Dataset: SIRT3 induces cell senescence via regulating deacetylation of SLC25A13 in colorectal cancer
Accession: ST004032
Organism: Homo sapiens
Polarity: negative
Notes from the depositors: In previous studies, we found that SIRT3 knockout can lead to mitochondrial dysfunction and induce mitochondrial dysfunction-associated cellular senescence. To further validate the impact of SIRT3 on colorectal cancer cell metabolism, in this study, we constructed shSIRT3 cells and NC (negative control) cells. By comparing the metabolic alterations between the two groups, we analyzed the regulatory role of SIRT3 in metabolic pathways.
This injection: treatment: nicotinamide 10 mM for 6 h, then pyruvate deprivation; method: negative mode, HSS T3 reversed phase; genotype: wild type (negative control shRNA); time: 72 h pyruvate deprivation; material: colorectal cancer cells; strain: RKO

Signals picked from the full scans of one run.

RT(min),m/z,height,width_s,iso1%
12.61,345.242,4.0e5,5,-
12.61,213.014,3.3e5,6,-
12.61,141.019,2.3e5,12,-
12.61,91.028,1.6e5,13,-
12.63,270.215,1.6e5,6,-
12.64,183.933,1.2e6,6,-
12.64,540.328,5.3e5,22,-
12.64,146.053,1.9e5,23,-
12.66,172.096,2.3e5,39,-
12.67,399.183,2.0e5,4,-
12.67,167.069,1.6e5,7,-
12.69,134.045,1.7e6,9,-
12.69,129.017,1.2e6,25,-
12.69,178.049,3.2e5,41,-
12.69,112.038,1.8e5,14,-
12.71,407.187,2.1e5,8,-
12.76,104.023,3.0e5,6,-
12.76,142.039,1.7e5,13,-
12.77,129.017,1.0e6,13,-
12.77,749.513,2.7e5,33,-
12.77,316.212,1.6e5,4,-
12.79,257.211,6.3e5,5,-
12.79,453.295,2.3e5,4,-
12.81,342.263,7.2e5,5,-
12.81,390.227,6.5e5,4,-
12.81,381.194,5.5e5,4,-
12.81,374.232,5.0e5,4,-
12.81,427.199,4.8e5,3,-
12.81,295.226,3.9e5,7,-
12.81,580.492,2.3e5,10,49
12.82,134.045,1.8e6,4,-
12.82,317.211,4.4e5,4,-
12.82,333.206,2.9e5,4,-
12.84,181.070,1.8e5,50,-
12.87,271.227,9.0e5,5,-
12.89,131.035,1.4e6,30,-
12.89,130.039,1.2e6,55,-
12.89,104.023,2.2e5,6,-
12.89,141.019,1.9e5,20,-
12.91,205.965,5.6e5,11,-
12.91,255.195,3.0e5,4,-
12.91,194.972,2.3e5,21,-
12.91,762.526,1.6e5,9,-
12.92,578.216,1.7e5,18,-
12.94,517.184,7.5e5,4,25
12.94,377.141,4.4e5,5,-
12.94,356.279,4.0e5,4,-
12.95,134.045,1.7e6,4,-
12.95,136.038,1.8e5,34,-
12.99,277.216,4.2e5,7,-
13.00,297.242,1.1e6,5,21
13.00,118.039,9.8e5,57,-
13.00,92.023,7.4e5,92,-
13.00,343.226,5.5e5,3,-
13.00,523.346,3.1e5,4,-
13.00,91.028,2.2e5,24,-
13.00,106.042,1.9e5,35,-
13.00,741.524,1.6e5,12,-
13.02,312.253,1.9e5,4,-
13.05,382.295,3.1e5,4,-
13.05,141.019,1.8e5,11,-
13.07,89.013,2.4e5,45,-
13.07,106.035,1.7e5,22,-
13.08,127.038,1.5e5,29,-
13.12,371.152,3.8e5,4,-
13.12,354.149,3.8e5,4,-
13.12,507.367,2.6e5,6,-
13.12,196.023,2.3e5,16,-
13.12,166.060,1.9e5,37,-
13.12,187.105,1.9e5,10,-
13.13,157.050,9.2e5,60,-
13.13,599.498,3.4e5,13,-
13.13,621.518,3.0e5,4,-
13.13,141.018,2.7e5,17,-
13.13,338.269,2.6e5,5,-
13.13,91.028,2.3e5,15,-
13.13,176.045,2.3e5,46,-
13.13,227.200,2.0e5,5,-
13.13,134.058,1.9e5,37,-
13.13,146.070,1.7e5,43,-
13.15,116.023,6.1e5,39,-
13.15,93.008,4.6e5,40,-
13.15,146.054,2.5e5,28,-
13.15,199.072,1.8e5,17,-
13.18,360.217,1.4e6,4,-
13.18,360.253,1.1e6,5,-
13.18,333.206,8.8e5,5,-
13.18,358.237,7.9e5,5,-
13.18,420.237,7.3e5,3,-
13.18,690.393,7.0e5,4,63
13.18,404.242,6.9e5,4,-
13.18,388.248,5.9e5,5,-
13.18,337.237,5.0e5,3,-
13.18,223.096,4.5e5,4,-
13.18,353.232,4.2e5,4,-
13.18,301.216,2.6e5,7,-
13.18,218.102,1.8e5,12,-
13.18,506.287,1.6e5,7,-
13.18,153.054,1.5e5,15,-
13.20,131.035,1.9e6,28,-
